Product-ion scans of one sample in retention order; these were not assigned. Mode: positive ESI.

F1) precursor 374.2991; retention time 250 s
109.098 426
121.101 426
162.026 444
163.078 426
195.174 999
201.140 407
297.202 592
319.222 462
335.936 592
351.266 500
353.954 573
354.178 536
372.159 426
372.275 555

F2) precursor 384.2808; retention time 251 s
107.087 181
121.100 211
144.098 206
159.112 186
163.023 127
205.160 279
222.158 132
223.168 999
224.171 220
235.211 132
241.181 211
325.199 299
350.919 162
351.091 166

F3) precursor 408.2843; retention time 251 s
95.048 509
95.085 528
107.048 471
121.102 433
163.111 999
171.114 396
191.101 415
293.175 415
332.929 415
349.138 433
349.197 471
366.279 528
371.181 452
391.244 433

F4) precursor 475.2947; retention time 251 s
95.087 68
109.982 71
147.116 100
150.141 73
165.057 81
261.105 97
279.230 582
280.234 84
283.238 71
297.242 999
298.243 210
440.243 76
458.256 118
459.265 76

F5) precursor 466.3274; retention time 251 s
133.101 79
145.103 94
183.120 101
211.146 137
213.162 123
259.157 81
295.205 99
337.253 299
412.286 999
413.288 305
430.295 471
431.298 247
448.303 128
449.306 83

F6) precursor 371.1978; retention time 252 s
135.119 80
159.116 107
161.133 67
173.132 70
199.150 101
200.153 62
215.179 127
216.183 64
255.210 999
256.212 101
273.219 122
274.216 79
353.177 234
354.182 85

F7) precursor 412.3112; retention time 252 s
105.070 198
121.103 148
145.100 221
147.118 188
199.150 195
215.179 181
255.209 999
256.215 195
273.221 468
274.226 224
353.177 666
354.180 188
371.185 181
410.290 228

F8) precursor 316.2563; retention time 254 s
96.090 34
105.032 33
125.097 34
129.082 33
144.102 76
149.059 115
155.142 180
156.147 33
158.088 39
184.178 36
242.941 33
257.174 999
258.177 149
296.205 37

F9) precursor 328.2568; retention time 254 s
109.103 80
137.058 103
167.141 128
169.086 69
179.181 97
185.152 320
187.172 80
267.262 120
269.172 999
270.174 86
285.058 66
285.278 266
286.277 114
303.287 140

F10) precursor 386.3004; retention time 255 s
91.055 347
99.044 277
121.102 319
125.062 291
133.100 277
145.100 305
157.047 527
205.127 264
221.152 555
225.185 333
237.148 264
243.195 486
309.207 486
384.272 999

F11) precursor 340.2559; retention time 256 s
105.030 229
123.116 122
151.147 112
163.079 423
188.089 122
209.115 107
237.976 112
238.218 127
263.147 107
281.173 999
281.224 107
282.182 204
331.135 112
334.148 122

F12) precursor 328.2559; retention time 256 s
122.067 60
149.124 54
167.141 214
185.153 147
188.081 56
194.097 54
195.101 54
226.216 114
249.229 60
269.175 999
270.176 127
285.277 281
286.285 145
313.962 58

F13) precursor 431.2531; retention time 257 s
91.054 89
117.071 112
131.083 65
145.101 106
157.099 79
159.113 104
171.103 73
227.127 225
255.208 999
256.214 152
273.220 136
321.131 128
415.228 227
416.240 59

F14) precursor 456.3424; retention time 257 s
118.085 403
148.048 384
151.068 384
165.088 423
167.058 384
184.124 442
258.051 423
264.083 500
276.206 384
382.158 595
392.247 500
426.216 384
453.288 500
454.308 999

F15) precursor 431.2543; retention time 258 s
145.101 107
147.117 98
157.102 120
159.114 107
161.134 142
227.128 854
229.137 120
245.139 366
255.209 967
256.215 208
321.128 142
397.221 328
415.231 999
416.238 482

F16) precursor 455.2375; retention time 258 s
107.085 899
121.100 633
177.109 799
195.097 733
209.035 666
243.106 733
293.171 666
311.115 799
323.142 799
331.168 733
384.295 932
422.114 699
441.242 733
448.307 999

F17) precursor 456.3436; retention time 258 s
103.054 870
111.082 677
117.071 806
122.027 709
134.989 677
137.060 806
197.008 806
225.140 709
231.080 709
239.087 741
305.047 677
339.113 645
363.901 999
438.315 709

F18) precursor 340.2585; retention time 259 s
105.032 285
123.082 192
144.999 218
151.144 582
152.103 179
152.153 225
163.077 317
179.141 212
245.911 172
260.121 192
281.175 999
282.177 410
301.145 185
327.841 165

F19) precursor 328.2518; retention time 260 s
144.102 18
167.143 103
168.146 21
185.153 91
269.174 467
270.178 80
285.278 82
328.247 999

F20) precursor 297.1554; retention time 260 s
102.997 75
103.054 75
103.073 92
107.048 999
107.085 82
109.065 75
127.113 105
186.104 99
215.089 78
239.234 163
257.246 503
258.259 133
283.188 78
295.222 95

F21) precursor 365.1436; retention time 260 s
121.065 490
135.116 392
146.076 549
177.161 411
211.124 392
215.141 392
241.046 450
275.202 392
279.058 450
294.183 549
297.143 411
297.239 666
347.266 549
363.202 999

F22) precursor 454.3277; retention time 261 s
94.075 605
188.161 578
217.108 552
233.189 999
262.132 605
279.174 631
280.155 631
285.273 683
293.222 578
364.895 710
371.326 683
379.965 657
449.854 736
452.301 815

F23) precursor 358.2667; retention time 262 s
105.034 449
105.070 164
153.091 400
162.111 314
163.075 999
163.099 164
171.117 186
197.147 164
200.132 164
203.088 164
243.063 178
296.938 207
323.181 171
348.261 178

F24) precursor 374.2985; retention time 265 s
107.087 510
129.093 469
162.113 448
179.069 448
234.127 448
291.160 510
297.209 877
298.206 469
317.215 469
337.232 448
345.163 550
371.236 489
371.291 489
372.277 999

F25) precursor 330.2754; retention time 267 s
105.035 269
113.096 258
123.117 247
125.099 247
149.058 550
167.145 247
169.157 348
212.044 269
257.161 258
269.171 460
271.188 999
295.192 303
324.942 292
328.249 864

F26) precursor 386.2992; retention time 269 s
93.068 207
101.060 198
121.098 189
145.049 216
183.180 261
192.183 207
207.172 216
219.111 207
219.179 585
221.111 198
230.135 216
287.116 243
313.227 207
384.274 999

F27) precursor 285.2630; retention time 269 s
95.086 285
106.089 321
107.087 345
109.098 428
119.086 642
123.116 523
125.095 285
135.114 999
161.133 500
163.146 416
175.148 559
189.161 654
203.177 333
263.077 345

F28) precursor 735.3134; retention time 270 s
111.038 581
131.085 999
133.087 720
137.062 674
146.100 581
166.088 581
183.112 581
199.128 627
276.156 604
347.220 627
411.226 581
463.308 581
617.609 604
715.313 627

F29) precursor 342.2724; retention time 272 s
144.100 48
163.075 37
163.149 53
181.158 132
182.163 45
199.169 96
240.230 181
241.232 41
283.191 999
284.194 166
340.247 155

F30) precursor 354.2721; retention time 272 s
109.099 169
122.034 113
123.113 108
145.100 113
161.097 113
165.164 138
199.126 118
255.213 164
293.039 113
295.191 999
296.197 266
310.250 128
310.940 143
318.282 138

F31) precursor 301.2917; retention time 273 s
240.232 999
241.235 164

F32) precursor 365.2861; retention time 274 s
117.087 148
126.053 196
157.122 999
175.132 139
215.162 157
240.232 217
241.234 100
262.212 643
263.217 125
307.270 417
308.274 128
349.258 536
350.260 159
362.768 102

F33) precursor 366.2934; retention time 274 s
99.080 145
115.074 143
117.090 96
126.053 237
157.122 999
175.134 123
215.162 168
240.230 139
262.212 563
263.216 125
307.271 451
308.276 112
349.257 509
350.262 89

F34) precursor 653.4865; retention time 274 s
101.057 40
126.052 92
133.083 63
155.097 57
190.094 40
240.230 168
243.155 57
263.221 42
307.265 82
362.260 44
363.207 42
365.277 999
366.278 341
580.073 48

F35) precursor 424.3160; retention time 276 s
121.100 500
127.075 500
131.089 476
144.101 618
263.195 999
318.243 500
355.265 880
357.212 618
359.293 571
365.231 738
373.275 785
383.173 571
390.965 714
391.287 618

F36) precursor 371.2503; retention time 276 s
130.053 380
134.104 309
141.086 324
195.168 338
213.169 295
224.190 295
236.965 394
297.144 380
298.283 309
305.207 309
333.277 338
355.215 464
355.266 999
367.951 324

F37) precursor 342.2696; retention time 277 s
105.033 43
144.101 41
163.074 40
181.158 197
199.170 148
240.232 999
241.234 134
283.190 907
284.193 175
285.205 105

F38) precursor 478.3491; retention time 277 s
145.062 302
175.111 289
187.093 315
225.117 315
232.221 302
301.256 644
316.286 999
318.190 302
333.139 302
338.122 302
357.245 289
371.909 342
427.318 289
476.280 355

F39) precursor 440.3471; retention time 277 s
105.066 799
108.087 699
179.106 966
209.159 733
240.134 699
329.239 865
357.783 733
357.907 766
369.906 832
388.002 699
393.165 733
399.693 799
422.273 999
433.219 699

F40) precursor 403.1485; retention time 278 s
183.030 999
211.026 586
231.061 540
261.110 471
285.038 333
312.067 471
313.057 471
315.052 379
330.074 367
370.098 413
373.085 528
388.107 551
388.212 322
401.235 505

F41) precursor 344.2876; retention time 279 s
105.035 52
163.077 125
164.089 33
181.158 54
199.165 43
201.191 34
239.035 39
240.231 999
241.235 99
283.190 102
284.196 47
285.205 136
327.262 38
342.261 427

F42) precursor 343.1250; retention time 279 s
105.033 76
124.050 38
153.017 41
163.074 135
181.161 38
217.164 38
240.231 999
241.236 192
283.190 208
284.195 48
285.199 40
328.091 48
341.152 38
341.268 58

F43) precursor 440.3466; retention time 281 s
129.023 589
145.054 615
153.091 589
162.031 538
200.236 999
209.130 615
265.139 538
363.249 589
385.204 538
414.280 589
423.230 563
425.249 589
437.217 615
438.314 948

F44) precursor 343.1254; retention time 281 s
130.064 59
163.076 221
181.154 82
199.025 75
210.074 68
240.231 999
241.234 171
282.091 80
283.190 326
284.197 68
285.204 398
286.214 73
289.990 61
341.262 73

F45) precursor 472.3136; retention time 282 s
163.111 268
171.102 288
188.065 237
214.052 278
227.129 999
239.158 278
245.133 247
283.154 474
414.312 536
415.300 577
438.337 257
453.247 659
454.252 330
470.270 247

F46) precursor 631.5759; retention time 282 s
102.067 195
124.077 117
133.086 225
146.092 288
155.096 132
168.106 174
177.115 162
199.124 150
221.137 117
280.261 411
298.274 183
316.283 999
317.288 345
342.369 123

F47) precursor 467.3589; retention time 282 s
175.152 108
227.128 237
229.201 108
414.299 999
415.302 404
432.312 475
433.311 329
450.320 142
453.248 154
464.335 341
465.239 129
465.272 133
465.337 337
467.357 104

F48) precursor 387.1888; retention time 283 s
103.054 524
105.070 999
111.075 300
119.048 275
119.085 275
121.062 824
143.067 325
144.098 462
145.048 512
157.047 275
311.225 337
329.232 312
384.270 437
385.273 512

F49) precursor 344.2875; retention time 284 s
105.032 189
139.116 70
144.101 72
163.074 217
165.161 70
172.185 78
183.172 142
240.232 999
241.235 186
255.105 70
285.206 679
286.212 175
315.101 78
342.257 287

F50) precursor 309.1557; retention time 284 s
137.056 809
147.044 741
150.061 465
161.057 637
162.068 792
175.077 585
178.077 999
187.080 500
207.084 482
229.085 982
255.101 672
267.096 534
268.102 620
277.118 982

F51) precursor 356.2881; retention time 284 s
122.113 66
123.082 123
139.139 74
144.103 71
149.139 69
173.107 66
184.084 66
195.174 83
213.184 117
254.244 177
297.206 999
298.208 228
307.280 66
354.261 83

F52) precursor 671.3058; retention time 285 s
102.066 404
124.081 695
133.085 999
175.095 455
193.113 354
199.123 367
221.138 354
243.153 518
265.160 480
335.011 417
525.297 404
534.606 341
650.309 417
669.267 645

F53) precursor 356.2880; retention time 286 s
111.117 45
139.111 35
155.117 31
177.163 40
195.172 175
207.057 56
213.184 148
254.248 198
261.105 53
297.206 999
298.207 186
299.205 40
354.257 53
354.301 43

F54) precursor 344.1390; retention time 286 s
100.053 217
127.074 232
145.017 412
155.070 811
156.076 282
163.075 673
240.231 963
241.237 297
251.078 999
254.247 745
255.055 239
273.062 485
291.076 340
342.264 340

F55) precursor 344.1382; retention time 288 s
105.035 306
155.068 352
163.025 191
163.076 520
217.024 144
240.230 999
241.231 329
251.080 860
255.064 179
273.064 214
309.949 150
311.228 173
340.217 173
342.265 156

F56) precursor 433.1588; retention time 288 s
289.074 400
299.053 799
311.059 574
317.070 437
328.053 400
329.072 425
341.066 400
345.061 999
359.070 500
360.077 387
373.052 749
387.074 599
403.104 387
414.296 500

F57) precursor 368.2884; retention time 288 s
91.055 171
101.022 178
107.087 292
121.105 171
127.077 186
131.030 157
144.103 193
269.086 178
295.908 171
307.192 228
309.202 999
317.371 171
329.171 171
366.131 314

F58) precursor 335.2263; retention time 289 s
95.087 319
98.102 377
99.043 377
112.088 405
120.976 275
127.077 304
155.100 290
220.145 319
234.237 290
248.001 290
253.068 333
305.235 333
316.282 999
317.287 449

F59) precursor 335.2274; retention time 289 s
149.059 298
184.068 211
186.040 240
189.163 221
211.205 221
242.246 202
249.126 202
251.235 211
271.161 230
298.276 298
316.285 999
317.284 279
320.193 230
333.203 461

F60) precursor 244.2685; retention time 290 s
113.060 317
207.142 350
226.255 999
227.105 350
242.131 333

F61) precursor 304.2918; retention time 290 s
123.045 268
135.128 150
163.147 144
175.143 144
189.043 144
233.152 144
240.272 150
243.960 163
268.263 607
269.271 255
284.250 150
285.273 209
286.273 999
287.278 216

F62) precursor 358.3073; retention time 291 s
105.031 70
135.116 37
163.074 87
195.175 48
213.183 65
254.249 292
255.249 125
297.205 320
298.210 75
299.216 59
301.157 37
328.266 40
345.843 37
356.277 999

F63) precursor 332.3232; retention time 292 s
105.031 205
136.904 188
143.083 171
149.060 487
149.137 188
172.112 179
189.166 205
223.060 188
270.276 239
290.997 205
312.302 214
316.286 265
329.203 179
330.231 999

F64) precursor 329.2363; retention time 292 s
98.982 639
149.059 619
169.128 440
174.989 799
187.161 500
215.182 580
218.038 520
232.087 520
233.064 440
270.272 639
273.024 479
286.281 999
301.177 479
327.269 460

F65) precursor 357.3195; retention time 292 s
105.030 40
129.078 31
144.102 48
163.074 36
195.174 136
213.183 227
214.187 63
254.246 228
255.249 64
297.205 999
298.208 232
299.218 38
325.158 33
355.273 36

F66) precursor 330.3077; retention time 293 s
98.983 142
105.033 110
149.058 275
155.105 104
174.992 102
176.989 91
223.117 85
264.269 75
270.281 75
276.267 77
294.277 999
295.281 115
312.295 85
330.305 99

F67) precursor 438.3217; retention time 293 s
137.065 92
171.023 64
177.069 83
245.145 70
259.208 70
278.212 64
302.283 64
353.883 64
354.893 70
380.260 64
387.251 67
435.266 140
435.295 92
438.321 999

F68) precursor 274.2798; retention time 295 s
123.075 80
123.117 84
130.071 84
133.084 84
167.135 87
211.202 87
224.238 95
226.254 175
238.255 137
254.252 95
256.103 87
256.261 999
257.264 122
258.131 103

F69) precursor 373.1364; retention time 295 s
135.045 406
147.082 440
152.006 406
183.029 830
201.052 406
211.022 626
212.025 440
229.049 999
269.077 508
270.163 440
300.061 711
327.078 423
358.107 491
371.237 593

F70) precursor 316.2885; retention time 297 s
105.033 165
107.965 145
123.116 155
133.099 190
149.059 989
150.062 180
254.245 245
262.252 185
269.262 205
280.264 799
281.264 290
298.272 999
299.276 410
314.206 175

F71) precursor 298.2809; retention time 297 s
103.054 82
109.100 78
123.114 89
129.067 85
131.050 156
164.078 75
166.121 85
239.165 92
239.237 121
248.111 78
257.246 522
262.249 78
280.263 999
281.265 231

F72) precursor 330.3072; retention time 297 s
112.075 58
149.059 75
211.206 113
249.257 86
262.255 70
264.268 211
265.271 83
274.250 59
276.262 59
277.253 136
292.263 81
294.278 999
295.284 324
312.287 161

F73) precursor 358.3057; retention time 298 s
105.033 365
141.114 120
144.100 183
163.074 158
197.190 178
200.163 120
213.198 120
277.135 139
297.204 240
298.206 158
299.220 999
300.222 235
321.261 115
356.280 696

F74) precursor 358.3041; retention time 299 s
105.033 58
113.132 52
127.145 52
163.075 247
169.197 160
197.188 111
213.183 56
215.198 72
297.205 168
298.203 49
299.220 999
300.222 423
340.284 41
356.282 253

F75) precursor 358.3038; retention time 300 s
105.033 61
109.099 83
144.102 67
163.075 244
164.078 70
195.173 81
197.189 146
215.198 55
297.199 106
298.208 55
299.222 999
300.223 203
340.288 81
356.279 221

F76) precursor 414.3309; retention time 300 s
91.070 291
186.914 291
211.225 304
234.106 291
235.205 291
295.043 342
305.026 329
337.227 316
339.224 316
341.251 316
354.279 316
373.202 291
411.243 316
412.305 999

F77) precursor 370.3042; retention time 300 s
107.087 96
111.115 96
209.190 333
223.149 100
227.202 173
235.093 109
309.201 319
311.222 994
312.226 141
313.229 137
329.127 105
352.258 109
353.326 123
368.278 999

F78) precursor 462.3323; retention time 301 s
93.070 713
107.087 928
131.084 820
155.050 678
215.057 678
219.108 999
277.192 820
307.190 963
343.842 820
363.223 749
372.918 713
380.271 820
405.257 820
441.239 928

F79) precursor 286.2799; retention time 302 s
109.102 38
201.185 35
238.250 204
239.257 58
250.251 125
251.255 37
262.137 51
268.263 999
269.267 183
270.273 34

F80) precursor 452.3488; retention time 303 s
95.083 646
97.970 705
99.079 735
105.068 617
123.040 676
133.103 676
149.128 735
209.159 617
241.118 646
285.268 999
348.172 646
388.077 617
412.158 617
414.296 646

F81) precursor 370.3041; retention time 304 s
144.099 34
209.189 193
227.199 182
254.244 45
311.221 999
312.223 190
368.277 36

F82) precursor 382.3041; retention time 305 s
96.090 43
105.070 43
109.102 59
123.113 40
147.116 39
165.163 41
193.194 76
203.179 59
221.191 103
296.154 30
323.220 999
324.222 201
325.232 33
360.241 45

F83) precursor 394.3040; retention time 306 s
149.025 541
149.095 874
156.082 520
156.985 500
191.172 479
199.149 500
211.095 437
229.195 416
272.160 437
283.158 562
303.113 479
333.202 999
334.214 437
392.272 916

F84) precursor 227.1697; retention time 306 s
93.069 147
97.064 122
107.085 181
135.117 696
136.119 127
139.075 142
149.132 882
150.136 288
151.111 504
153.127 999
154.129 161
177.127 464
195.139 188
209.153 331

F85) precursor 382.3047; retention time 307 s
119.087 149
147.025 56
203.177 121
221.189 138
223.167 58
239.202 145
269.115 72
323.081 56
323.156 58
323.220 999
324.225 324
325.216 68
341.237 56
347.179 61

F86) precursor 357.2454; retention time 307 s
105.033 206
109.099 141
119.050 141
123.057 168
144.101 212
163.073 407
182.118 147
196.092 174
197.193 353
255.144 288
297.205 168
299.220 999
300.220 271
305.165 168

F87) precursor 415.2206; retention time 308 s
105.070 74
115.054 71
119.085 999
120.089 93
121.091 78
131.064 102
135.081 99
145.052 74
161.131 68
175.114 78
187.109 68
251.041 87
325.046 81
413.276 99

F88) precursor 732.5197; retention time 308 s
270.275 51
282.277 109
283.285 36
300.288 63
301.295 33
318.300 999
319.302 203

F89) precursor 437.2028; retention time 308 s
97.067 777
101.072 925
109.100 740
120.089 777
144.096 740
159.122 999
239.038 740
284.921 703
337.205 740
380.241 777
381.265 777
418.257 555
435.224 814
435.271 629

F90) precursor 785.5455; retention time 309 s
268.263 999
269.266 180
270.268 31
370.294 207
371.326 838
372.329 219
373.332 50

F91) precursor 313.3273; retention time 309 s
105.036 191
118.031 200
129.071 208
142.126 191
149.030 200
149.060 165
177.085 182
195.124 174
268.263 999
269.267 443
270.271 347
294.278 460
303.040 191
311.161 174

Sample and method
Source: Homo sapiens
Mass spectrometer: maXis
Study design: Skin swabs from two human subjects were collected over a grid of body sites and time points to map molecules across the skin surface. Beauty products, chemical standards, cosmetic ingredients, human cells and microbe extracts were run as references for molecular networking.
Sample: material: skin swab
Data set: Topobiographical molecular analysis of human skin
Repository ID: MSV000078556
